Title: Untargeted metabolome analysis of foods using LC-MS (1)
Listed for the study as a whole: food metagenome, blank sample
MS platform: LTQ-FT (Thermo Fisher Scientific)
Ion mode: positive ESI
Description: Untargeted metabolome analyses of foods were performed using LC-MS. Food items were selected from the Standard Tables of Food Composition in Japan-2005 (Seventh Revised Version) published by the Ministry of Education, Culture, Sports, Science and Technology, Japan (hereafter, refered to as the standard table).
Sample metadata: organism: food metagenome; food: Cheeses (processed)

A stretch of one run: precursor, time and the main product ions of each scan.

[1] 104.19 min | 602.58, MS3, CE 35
546.420/18%;341.448/63%;340.322/65%;322.348/44%;320.489/100%;319.306/76%;304.068/19%;266.016/55%;265.268/93%;264.365/47%;198.955/70%;191.429/39%

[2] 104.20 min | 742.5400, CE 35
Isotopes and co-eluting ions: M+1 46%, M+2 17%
601.670/100%;601.067/9%

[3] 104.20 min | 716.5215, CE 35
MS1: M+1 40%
699.452/11%;575.510/100%

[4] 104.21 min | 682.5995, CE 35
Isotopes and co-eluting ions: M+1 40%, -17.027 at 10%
665.641/23%;664.809/8%;663.658/2%;650.693/2%;633.524/2%;577.658/3%;549.544/61%;521.456/31%;493.440/15%;467.501/2%;465.427/21%;439.515/9%;437.314/45%;425.433/2%;411.306/14%;409.432/22%;383.385/100%

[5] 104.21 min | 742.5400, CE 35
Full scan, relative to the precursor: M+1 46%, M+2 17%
725.745/7%;709.221/2%;700.484/2%;655.684/3%;654.754/4%;602.659/100%;602.033/51%;580.492/3%;579.589/8%;552.900/3%;551.479/2%;535.314/3%;523.684/6%;499.366/2%;479.554/2%;401.177/3%;325.189/2%;285.168/2%

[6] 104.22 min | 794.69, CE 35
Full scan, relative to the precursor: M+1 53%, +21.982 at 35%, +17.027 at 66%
776.938/8%;763.068/34%;748.515/9%;745.434/20%;727.577/7%;697.814/10%;678.473/7%;663.514/6%;653.661/12%;650.837/5%;613.388/5%;607.576/9%;603.435/6%;591.538/68%;575.514/7%;563.988/6%;563.342/37%;549.445/20%;535.393/35%;523.833/15%;521.514/16%;517.722/11%;507.387/93%;493.592/10%;481.654/10%;480.549/6%;467.464/100%;243.077/8%

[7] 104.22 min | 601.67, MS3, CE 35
527.594/53%;453.364/5%;415.639/18%;341.223/22%;339.624/25%;337.631/5%;335.258/8%;319.348/100%;289.658/7%;283.222/26%;265.461/29%;263.251/43%;261.109/9%;247.414/24%;245.371/25%;218.903/10%;217.392/17%;191.243/5%;175.365/23%

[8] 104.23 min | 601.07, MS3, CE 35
506.349/11%;427.515/54%;339.484/6%;321.182/8%;319.242/100%;302.969/10%;301.418/46%;273.076/9%;265.137/16%;243.212/35%

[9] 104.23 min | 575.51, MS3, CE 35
502.011/33%;501.396/26%;483.660/18%;445.286/10%;357.274/7%;337.339/12%;319.428/87%;313.579/25%;279.386/7%;263.157/100%;239.200/52%;238.446/38%;237.305/21%;235.413/13%;221.391/10%;193.282/13%;167.241/25%;165.138/6%

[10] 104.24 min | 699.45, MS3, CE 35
681.749/26%;681.062/100%;655.076/23%;612.370/47%;611.397/36%;541.911/22%;523.599/42%;417.177/42%;373.451/30%;357.229/23%;295.347/25%;264.979/70%

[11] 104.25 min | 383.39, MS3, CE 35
211.147/100%;182.445/21%;126.475/31%

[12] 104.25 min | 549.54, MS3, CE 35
379.644/47%;312.972/100%;293.504/55%;285.010/46%;265.397/75%;263.223/63%;237.217/97%;210.719/72%;208.994/32%;205.047/92%;195.050/77%;192.893/49%
